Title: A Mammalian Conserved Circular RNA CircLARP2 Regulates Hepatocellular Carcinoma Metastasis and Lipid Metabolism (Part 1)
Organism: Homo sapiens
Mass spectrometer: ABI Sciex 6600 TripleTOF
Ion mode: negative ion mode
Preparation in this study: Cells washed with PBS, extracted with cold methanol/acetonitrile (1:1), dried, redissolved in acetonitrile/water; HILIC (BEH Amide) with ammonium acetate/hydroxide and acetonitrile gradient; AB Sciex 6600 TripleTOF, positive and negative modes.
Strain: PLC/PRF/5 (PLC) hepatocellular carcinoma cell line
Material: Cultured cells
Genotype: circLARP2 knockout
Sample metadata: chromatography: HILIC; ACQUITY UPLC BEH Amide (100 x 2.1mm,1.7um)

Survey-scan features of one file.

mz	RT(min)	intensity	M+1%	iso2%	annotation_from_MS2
972.7387	13.74	2.5e7	61	21
914.6890	13.74	9.6e6	63	19	PC 42:2, C50H96NO8P [M+HCOO]-
1086.7321	13.74	9.5e6	66	24
678.6066	13.74	5.5e6	-	-	C42H80NO5-
885.7098	13.76	1.1e7	57	19	SM 44:2;O2, C49H97N2O6P [M+HCOO]-
641.5383	13.78	1.3e6	53	16
782.6096	13.80	4.5e6	46	-	C45H86NO7P [M-H]-
888.6733	13.81	4.0e6	56	17	PC 40:1, C48H94NO8P [M+HCOO]-
859.6940	13.85	2.7e8	55	16
799.6723	13.85	2.9e7	53	15
1674.3892	13.85	1.1e7	108	57
849.6651	13.86	1.4e6	-	-
1742.3775	13.86	1.3e6	125	64
927.6818	13.90	1.1e7	56	17
989.6529	13.90	1.3e6	60	-
680.6224	13.95	1.4e6	53	27	C42H82NO5-
995.6692	13.97	2.4e6	56	19
692.6225	14.07	1.4e8	48	13	C43H82NO5-
646.6168	14.07	2.0e7	47	12	C42H80NO3-
682.5941	14.07	8.2e6	53	36
760.6103	14.07	3.0e6	46	12
826.6367	14.07	2.2e6	54	16	PE 42:2, C47H90NO8P [M-H]-
1340.2456	14.07	2.0e6	95	47
676.6275	14.07	2.0e6	50	11
1032.7605	14.07	1.3e6	62	-	C56H106NO15-
882.7075	14.09	5.0e6	53	16	C51H96NO10-
709.6128	14.09	3.9e6	45	13
1020.7606	14.09	3.0e6	62	22
800.6208	14.12	2.4e6	52	17	PE 40:1, C45H88NO8P [M-H]-
666.6068	14.16	7.2e7	45	11	C41H80NO5-
620.6008	14.16	9.8e6	47	10
656.5781	14.16	3.7e6	45	30
850.6353	14.16	2.5e6	58	19
734.5941	14.16	1.7e6	42	14
856.6913	14.19	1.3e8	56	17	C49H94NO10-
810.6857	14.19	2.6e7	56	16	C48H92NO8-
924.6788	14.19	1.0e7	55	18
846.6627	14.19	5.3e6	56	40
1668.3840	14.19	2.9e6	100	61
718.6381	14.19	1.7e6	55	17	C45H84NO5-
900.7181	14.19	1.3e6	62	10
873.6755	14.21	1.5e6	69	-
992.6664	14.22	1.6e6	58	-
861.7093	14.24	9.8e6	53	14	SM 42:0;O2, C47H97N2O6P [M+HCOO]-
1032.7603	14.24	1.8e6	60	25
694.6289	14.26	5.7e6	-	-
647.6203	14.27	2.9e6	-	-
760.6102	14.27	2.0e6	48	-
929.6988	14.27	1.9e6	53	15
682.5939	14.29	5.9e6	-	-
872.6792	14.33	1.4e6	-	-
873.7125	14.36	6.1e6	57	16
941.7002	14.36	1.7e6	52	16
1208.8309	14.41	1.5e6	74	27
694.6382	14.43	1.0e7	47	13
648.6326	14.43	1.3e6	44	10
684.6108	14.45	2.3e6	53	41
870.7077	14.49	2.7e6	53	16	C50H96NO10-
668.6229	14.50	6.9e6	46	11	C41H82NO5-
874.6928	14.50	2.0e6	63	22
658.5942	14.50	1.6e6	45	36
848.6790	14.50	1.6e6	53	27	C46H94NO7P [M+HCOO]-
858.7084	14.52	3.8e6	62	-
706.6387	14.58	5.5e6	48	13	C44H84NO5-
696.6101	14.58	1.6e6	-	-
712.6493	14.59	2.0e6	47	12	C43H86NO6-
670.5942	14.65	6.6e6	47	36
748.6101	14.65	1.7e6	46	11
784.6260	14.65	1.6e6	55	-	C45H87NO7P-
680.6226	14.66	3.4e7	47	12	C42H82NO5-
634.6168	14.66	4.8e6	45	11	C41H80NO3-
870.7075	14.66	4.1e6	58	16	C50H96NO10-
697.6130	14.66	2.5e6	46	12
1046.7768	14.68	4.2e6	65	22
1114.7644	14.70	1.3e6	66	22
942.7210	14.72	3.3e6	57	20	PC 44:2, C52H100NO8P [M+HCOO]-
890.6894	14.74	1.5e6	54	18	PC 40:0, C48H96NO8P [M+HCOO]-
242.9442	14.79	1.5e6	5	-
669.5705	14.79	1.3e6	41	13
916.7052	14.81	6.8e6	59	19	PC 42:1, C50H98NO8P [M+HCOO]-
984.6931	14.81	1.4e6	60	19
887.7263	14.83	6.8e6	57	18	SM 44:1;O2, C49H99N2O6P [M+HCOO]-
955.7139	14.84	1.7e6	54	19
678.6437	14.95	2.4e6	48	-
682.6385	15.01	1.7e6	46	12	C42H84NO5-
652.6276	15.01	1.3e6	47	12
720.6542	15.04	7.5e6	50	14	C45H86NO5-
710.6257	15.04	2.1e6	-	-
828.6521	15.06	2.8e6	56	16
884.7230	15.09	7.1e6	58	19	C51H98NO10-
838.7174	15.11	1.4e6	59	19	C50H97NO8 [M-H]-
694.6380	15.13	1.8e8	48	12	C43H84NO5-
648.6322	15.13	2.4e7	48	12
711.6281	15.13	5.3e6	50	11
762.6257	15.13	4.2e6	49	13
1344.2769	15.13	3.4e6	91	49
684.6095	15.16	1.2e7	47	36
248.9613	15.22	1.5e6	-	-
316.9490	15.22	1.5e6	6	2
708.6542	15.41	4.9e6	-	-	C44H86NO5-
1343.9077	15.43	2.4e6	80	37
696.6540	15.45	7.2e6	50	13	C43H86NO5-
686.6257	15.45	2.5e6	47	36
1369.9228	15.52	3.7e6	84	38
708.6541	15.56	6.2e6	49	13	C44H86NO5-
698.6256	15.56	2.5e6	48	36
1395.9387	15.63	3.0e6	83	40
985.7997	15.65	1.5e6	59	19
944.7364	15.66	2.0e6	61	19	PC 44:1, C52H102NO8P [M+HCOO]-
1011.8154	15.68	2.1e6	64	20
1383.9390	15.81	1.3e6	85	40
680.6588	15.87	4.1e6	49	12
722.6693	15.94	5.8e6	49	14	C45H88NO5-
1345.9219	15.94	3.1e6	81	36
712.6406	15.94	2.2e6	53	39
1422.9545	15.94	1.4e6	-	-
1371.9369	15.96	2.0e7	84	39
1393.9190	15.96	4.3e6	86	42
1448.9701	16.01	1.3e6	-	-
1397.9523	16.03	2.4e7	86	40
1419.9347	16.04	4.7e6	85	46
1423.9686	16.12	1.3e7	89	41
1445.9507	16.12	2.9e6	90	64
1385.9530	16.19	6.2e6	84	38
1449.9846	16.19	4.2e6	95	-
1407.9352	16.19	1.5e6	88	44
1411.9689	16.26	5.3e6	86	42
1013.8301	16.26	3.2e6	64	24
1433.9510	16.26	1.4e6	80	45
1437.9878	16.31	1.8e6	94	43
1373.9528	16.37	8.0e6	86	39
1421.9503	16.37	5.1e6	85	-
1399.9680	16.38	4.7e7	87	41
1425.9834	16.44	4.0e7	85	41
1447.9656	16.45	4.1e6	88	-
1451.9991	16.51	1.2e7	90	45
1473.9815	16.51	1.9e6	91	62
1413.9843	16.56	9.9e6	86	42
1387.9686	16.56	2.4e6	82	39
1435.9663	16.58	1.9e6	81	45
1478.0166	16.58	1.5e6	91	-
1440.0000	16.62	5.1e6	88	43
1375.9680	16.71	2.9e6	87	41
1423.9658	16.71	1.9e6	82	-
1401.9836	16.72	1.4e7	84	39
1427.9993	16.74	3.8e7	88	41
1449.9813	16.74	4.3e6	93	-
1454.0148	16.78	1.7e7	91	44
1475.9972	16.79	2.6e6	93	-
1480.0309	16.85	1.5e6	85	41
1416.0001	16.88	2.6e6	88	39
1442.0158	16.90	5.2e6	87	43
1426.9866	17.01	1.7e6	-	-
1453.0013	17.01	1.5e6	-	-
1430.0150	17.03	9.2e6	88	41
1403.9997	17.03	8.3e6	87	42
231.9320	17.03	1.8e6	-	-
1456.0306	17.05	1.1e7	91	44
1478.0128	17.05	2.0e6	86	-
1121.9243	17.06	1.5e6	76	29
1095.9085	17.08	3.1e6	70	28
1069.8928	17.08	1.3e6	70	24
1123.9403	17.37	2.4e6	75	30
1097.9244	17.39	2.3e6	76	28
235.9267	17.43	1.9e6	-	-
903.7691	17.57	2.5e6	62	21
929.7849	17.57	2.0e6	66	23
206.9728	17.59	1.5e6	5	-
931.8006	17.84	1.3e6	65	22
306.9204	21.16	1.4e6	5	33
452.9250	21.23	4.1e6	8	3
316.9492	21.25	6.1e6	6	2
384.9371	21.25	4.6e6	8	3
248.9614	21.25	4.5e6	5	-
520.9125	21.25	3.7e6	10	4
588.9003	21.25	3.2e6	10	5
656.8883	21.25	2.1e6	13	5
724.8762	21.25	1.7e6	12	5
792.8637	21.25	1.2e6	12	6
